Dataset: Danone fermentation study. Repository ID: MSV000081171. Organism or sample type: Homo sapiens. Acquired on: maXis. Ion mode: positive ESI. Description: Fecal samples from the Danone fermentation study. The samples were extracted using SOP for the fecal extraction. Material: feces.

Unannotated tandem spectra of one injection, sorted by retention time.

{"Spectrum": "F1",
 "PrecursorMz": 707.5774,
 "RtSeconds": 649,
 "mz": [99.078, 215.152, 233.177, 267.183, 302.207, 325.214, 337.110, 365.135, 366.142, 367.138, 389.247, 409.265, 467.807, 505.332, 642.405, 670.449, 679.449, 704.384, 704.472, 704.521, 704.826, 704.978, 705.466, 705.547, 705.800, 706.011, 707.578],
 "abundance": [7, 5, 8, 8, 5, 7, 6, 100, 13, 5, 6, 8, 7, 6, 5, 5, 5, 6, 11, 5, 13, 10, 30, 10, 16, 6, 93]}

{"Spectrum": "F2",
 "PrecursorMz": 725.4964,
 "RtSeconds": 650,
 "mz": [87.042, 101.095, 115.072, 117.090, 175.131, 186.124, 200.119, 215.142, 229.144, 233.174, 244.164, 267.179, 305.872, 306.209, 325.218, 363.921, 389.253, 409.269, 438.280, 447.294, 554.382, 563.374, 621.415, 685.434, 686.436, 722.516, 723.159, 723.496, 723.841, 725.495],
 "abundance": [6, 2, 2, 3, 3, 3, 3, 3, 3, 4, 4, 2, 5, 2, 4, 2, 3, 3, 3, 2, 2, 2, 3, 13, 4, 2, 8, 8, 11, 100]}

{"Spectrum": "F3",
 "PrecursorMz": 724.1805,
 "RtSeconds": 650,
 "mz": [87.044, 99.077, 117.089, 247.834, 267.172, 283.263, 286.861, 383.262, 389.252, 409.269, 429.279, 447.287, 546.370, 612.418, 622.421, 679.453, 685.434, 686.438, 718.504, 721.510, 721.839, 722.524, 724.176],
 "abundance": [45, 31, 26, 20, 27, 22, 23, 19, 30, 17, 18, 27, 17, 20, 21, 26, 100, 38, 21, 22, 25, 18, 46]}

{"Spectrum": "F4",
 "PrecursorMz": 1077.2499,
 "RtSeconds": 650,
 "mz": [99.079, 214.032, 244.163, 271.148, 337.105, 505.333, 677.433, 737.492, 795.545, 839.352, 853.571, 887.019, 909.599, 911.611, 969.665, 990.682, 1024.702, 1052.724, 1053.257, 1073.261, 1073.743, 1073.807, 1074.254, 1074.461, 1074.530, 1074.766, 1074.968, 1075.267, 1075.587, 1075.725, 1077.249],
 "abundance": [3, 2, 2, 3, 3, 4, 2, 5, 4, 2, 4, 2, 3, 2, 4, 2, 3, 5, 2, 6, 9, 2, 13, 2, 2, 14, 2, 8, 5, 54, 100]}

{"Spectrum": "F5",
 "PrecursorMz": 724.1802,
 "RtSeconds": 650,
 "mz": [99.079, 101.093, 117.090, 175.129, 200.124, 215.148, 233.177, 273.192, 305.872, 325.219, 331.225, 344.906, 389.264, 409.267, 447.289, 467.307, 496.322, 505.334, 679.461, 685.438, 686.449, 721.503, 724.181],
 "abundance": [18, 21, 23, 20, 22, 19, 30, 19, 37, 20, 17, 21, 34, 19, 37, 38, 19, 20, 29, 100, 30, 35, 98]}

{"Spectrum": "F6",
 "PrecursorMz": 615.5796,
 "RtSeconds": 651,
 "mz": [175.135, 220.998, 276.995, 282.265, 282.929, 289.918, 316.234, 337.097, 357.193, 423.111, 560.618, 573.366, 576.336, 588.460, 588.884, 611.865, 611.895, 612.227, 612.411, 612.537, 612.588, 612.722, 612.915, 613.335, 613.395, 613.492, 615.581],
 "abundance": [1, 1, 1, 2, 1, 2, 1, 1, 1, 1, 2, 7, 2, 1, 1, 2, 3, 1, 9, 1, 1, 2, 4, 3, 1, 2, 100]}

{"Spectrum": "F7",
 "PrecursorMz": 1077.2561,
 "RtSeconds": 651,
 "mz": [87.043, 117.090, 177.116, 313.193, 371.240, 445.236, 505.329, 681.469, 737.519, 738.508, 739.527, 795.555, 796.538, 823.554, 853.598, 854.586, 911.620, 969.677, 1000.660, 1023.716, 1028.748, 1052.720, 1053.214, 1053.698, 1054.214, 1068.796, 1073.247, 1073.513, 1073.742, 1074.263, 1074.766, 1074.926, 1075.286, 1075.609, 1075.728, 1077.253],
 "abundance": [5, 4, 2, 3, 3, 2, 3, 2, 2, 3, 2, 3, 2, 2, 2, 2, 7, 2, 3, 3, 2, 5, 4, 2, 3, 2, 4, 2, 12, 15, 16, 3, 4, 2, 45, 100]}

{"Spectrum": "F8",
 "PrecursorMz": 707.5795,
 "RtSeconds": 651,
 "mz": [215.143, 305.871, 337.105, 365.133, 366.143, 367.144, 467.303, 487.324, 621.437, 704.845, 704.975, 705.471, 705.806, 706.068, 707.578],
 "abundance": [12, 5, 8, 100, 21, 4, 5, 6, 5, 7, 5, 15, 12, 5, 79]}

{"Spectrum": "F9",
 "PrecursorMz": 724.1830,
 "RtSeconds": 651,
 "mz": [87.043, 117.090, 175.130, 215.144, 233.174, 273.184, 283.263, 302.207, 305.872, 306.206, 325.215, 363.916, 389.263, 409.272, 438.288, 447.292, 467.310, 505.333, 563.368, 621.417, 679.456, 685.432, 686.439, 718.502, 721.510, 724.182],
 "abundance": [28, 48, 29, 27, 28, 32, 24, 23, 25, 36, 45, 31, 31, 33, 38, 34, 22, 23, 23, 35, 56, 100, 60, 36, 36, 68]}

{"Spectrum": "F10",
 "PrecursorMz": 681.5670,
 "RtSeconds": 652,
 "mz": [337.104, 338.106, 365.135, 366.138, 663.455, 678.408, 679.453, 681.565],
 "abundance": [48, 11, 100, 29, 4, 7, 10, 85]}

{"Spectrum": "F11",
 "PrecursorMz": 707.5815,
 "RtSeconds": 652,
 "mz": [108.086, 226.954, 316.715, 325.221, 365.136, 366.141, 679.464, 704.469, 704.970, 705.466, 705.797, 705.958, 706.027, 707.580],
 "abundance": [5, 4, 4, 6, 100, 24, 4, 6, 4, 14, 11, 5, 5, 59]}

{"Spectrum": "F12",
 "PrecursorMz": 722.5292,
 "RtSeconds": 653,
 "mz": [81.030, 87.043, 117.091, 157.101, 175.133, 186.126, 215.142, 233.170, 247.828, 267.176, 283.260, 286.857, 305.870, 325.220, 389.252, 402.944, 409.259, 438.290, 447.291, 467.309, 496.331, 505.338, 583.395, 621.418, 679.460, 685.436, 718.179, 720.003],
 "abundance": [32, 33, 66, 37, 33, 30, 33, 28, 31, 42, 32, 27, 49, 57, 35, 32, 36, 45, 67, 40, 54, 40, 41, 45, 48, 100, 37, 31]}

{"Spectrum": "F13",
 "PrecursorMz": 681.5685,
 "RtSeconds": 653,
 "mz": [337.104, 338.109, 365.134, 366.136, 663.446, 678.408, 679.453, 681.560],
 "abundance": [53, 4, 100, 30, 4, 9, 6, 61]}

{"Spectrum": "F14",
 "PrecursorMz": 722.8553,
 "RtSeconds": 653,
 "mz": [81.030, 99.079, 115.073, 117.090, 157.122, 175.130, 215.144, 233.173, 244.166, 267.175, 273.186, 283.264, 302.208, 322.201, 325.218, 363.912, 389.248, 409.268, 438.288, 447.292, 467.315, 496.331, 496.835, 505.332, 563.379, 679.459, 680.468, 685.435, 686.434, 719.502],
 "abundance": [51, 52, 34, 71, 36, 48, 36, 40, 37, 38, 38, 43, 34, 38, 40, 50, 70, 46, 47, 67, 36, 52, 39, 67, 38, 100, 41, 78, 44, 36]}

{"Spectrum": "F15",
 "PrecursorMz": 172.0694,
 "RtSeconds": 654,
 "mz": [130.059, 131.062, 172.073],
 "abundance": [100, 5, 37]}

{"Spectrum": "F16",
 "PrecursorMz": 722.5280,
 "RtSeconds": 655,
 "mz": [99.080, 117.089, 233.173, 247.826, 267.180, 273.187, 302.206, 305.875, 325.221, 363.915, 371.240, 380.247, 389.250, 409.268, 409.769, 438.284, 447.289, 467.309, 467.810, 496.326, 505.340, 554.375, 563.377, 621.415, 679.458, 680.469, 685.435, 718.843],
 "abundance": [34, 41, 33, 46, 39, 31, 42, 58, 46, 41, 38, 32, 41, 69, 36, 100, 56, 68, 45, 53, 53, 31, 38, 85, 63, 30, 78, 43]}

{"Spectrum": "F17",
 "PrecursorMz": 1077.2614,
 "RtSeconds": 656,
 "mz": [87.044, 117.088, 215.148, 226.953, 233.168, 315.180, 329.195, 374.204, 389.243, 390.255, 621.416, 677.453, 679.457, 680.457, 725.510, 738.491, 795.535, 796.559, 853.596, 854.617, 911.632, 1027.694, 1052.726, 1053.025, 1073.223, 1073.744, 1074.281, 1074.773, 1075.198, 1075.281, 1075.455, 1075.757, 1077.252],
 "abundance": [2, 1, 1, 1, 2, 1, 1, 1, 1, 1, 3, 1, 2, 1, 2, 1, 5, 2, 1, 1, 2, 1, 1, 1, 1, 2, 11, 9, 2, 7, 1, 9, 100]}

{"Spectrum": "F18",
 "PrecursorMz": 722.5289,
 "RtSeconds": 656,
 "mz": [81.030, 99.078, 117.089, 157.121, 175.133, 186.126, 215.144, 267.178, 305.875, 325.221, 364.255, 380.246, 389.251, 409.269, 438.292, 447.293, 467.313, 467.808, 496.329, 505.337, 525.349, 525.857, 563.373, 621.423, 679.461, 685.434, 718.504, 719.490, 722.525],
 "abundance": [30, 38, 96, 44, 30, 40, 33, 45, 35, 39, 46, 39, 74, 62, 50, 100, 35, 35, 49, 35, 45, 44, 45, 75, 67, 56, 35, 30, 29]}

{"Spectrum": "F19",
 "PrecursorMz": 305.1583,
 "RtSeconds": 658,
 "mz": [91.050, 104.935, 113.061, 158.957, 162.996, 181.089, 212.237, 213.246, 238.141, 247.036, 289.139, 303.142, 305.157],
 "abundance": [3, 6, 5, 4, 4, 4, 9, 3, 2, 2, 3, 11, 100]}

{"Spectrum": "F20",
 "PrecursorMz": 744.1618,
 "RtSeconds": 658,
 "mz": [87.042, 99.080, 115.072, 117.093, 200.124, 309.277, 310.287, 358.284, 454.288, 458.286, 533.355, 589.357, 725.504, 725.843, 726.166, 726.504, 740.533, 740.598, 741.487, 742.521, 744.161],
 "abundance": [28, 9, 8, 9, 11, 24, 9, 8, 8, 9, 8, 10, 67, 48, 29, 19, 9, 11, 8, 16, 100]}

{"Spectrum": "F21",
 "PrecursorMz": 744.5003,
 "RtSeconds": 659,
 "mz": [81.028, 87.043, 157.125, 200.118, 203.129, 229.018, 261.183, 311.754, 344.911, 401.299, 417.256, 725.393, 725.495, 725.834, 726.162, 726.489, 727.595, 739.819, 741.170, 741.431, 741.484, 741.982, 742.508, 742.842, 744.500],
 "abundance": [7, 12, 6, 9, 6, 5, 7, 5, 6, 5, 6, 6, 61, 87, 20, 23, 5, 5, 8, 5, 8, 5, 18, 19, 100]}

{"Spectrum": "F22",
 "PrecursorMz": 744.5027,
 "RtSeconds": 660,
 "mz": [87.043, 157.120, 175.128, 200.119, 229.142, 337.111, 439.236, 506.334, 641.603, 699.982, 707.471, 720.611, 725.500, 725.832, 726.171, 726.504, 728.815, 737.503, 741.501, 742.509, 742.844, 744.500],
 "abundance": [21, 5, 7, 5, 10, 5, 5, 5, 5, 5, 5, 5, 35, 54, 11, 6, 6, 5, 5, 15, 50, 100]}

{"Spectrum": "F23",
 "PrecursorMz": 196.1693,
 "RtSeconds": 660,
 "mz": [85.062, 99.080, 137.131, 154.146, 155.144, 194.101, 196.171],
 "abundance": [5, 12, 10, 6, 20, 5, 100]}

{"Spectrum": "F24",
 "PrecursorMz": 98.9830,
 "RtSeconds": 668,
 "mz": [80.970, 87.002, 88.001, 96.008, 97.008, 98.983],
 "abundance": [1, 10, 1, 11, 6, 100]}

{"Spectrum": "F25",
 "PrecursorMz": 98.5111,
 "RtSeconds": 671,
 "mz": [77.998, 80.972, 87.003, 89.920, 90.945, 96.008, 97.007],
 "abundance": [8, 5, 100, 5, 9, 59, 7]}

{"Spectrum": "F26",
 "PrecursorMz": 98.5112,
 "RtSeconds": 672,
 "mz": [77.996, 80.975, 84.944, 87.002, 88.003, 90.003, 90.948, 94.116, 95.009, 96.008, 97.008],
 "abundance": [8, 9, 5, 94, 23, 5, 9, 5, 6, 100, 18]}

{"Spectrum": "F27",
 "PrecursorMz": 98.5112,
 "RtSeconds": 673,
 "mz": [77.998, 86.005, 87.003, 96.008, 97.009],
 "abundance": [5, 6, 99, 100, 10]}

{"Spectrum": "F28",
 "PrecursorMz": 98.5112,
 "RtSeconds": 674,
 "mz": [77.998, 78.994, 80.971, 86.007, 87.003, 88.952, 89.932, 90.946, 94.063, 95.007, 96.008, 97.007],
 "abundance": [13, 5, 4, 4, 100, 6, 5, 10, 6, 5, 62, 7]}

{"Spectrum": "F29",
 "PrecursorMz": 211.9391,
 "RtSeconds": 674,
 "mz": [84.958, 95.048, 105.033, 126.985, 129.975, 131.932, 137.982, 144.994, 148.991, 149.057, 150.060, 150.933, 169.917, 170.914, 175.114, 180.909, 187.968, 188.924, 189.927, 190.928, 193.929, 195.924, 197.932, 198.013, 206.940, 211.941],
 "abundance": [22, 6, 47, 6, 7, 9, 7, 7, 8, 96, 6, 9, 7, 15, 5, 5, 7, 48, 16, 15, 14, 5, 8, 5, 22, 100]}

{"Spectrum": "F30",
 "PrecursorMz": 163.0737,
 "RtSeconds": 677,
 "mz": [84.956, 99.975, 104.947, 105.032, 106.024, 113.962, 117.980, 125.992, 126.953, 132.153, 139.987, 142.979, 149.976, 163.073],
 "abundance": [8, 4, 3, 85, 6, 10, 4, 6, 4, 6, 8, 4, 4, 100]}
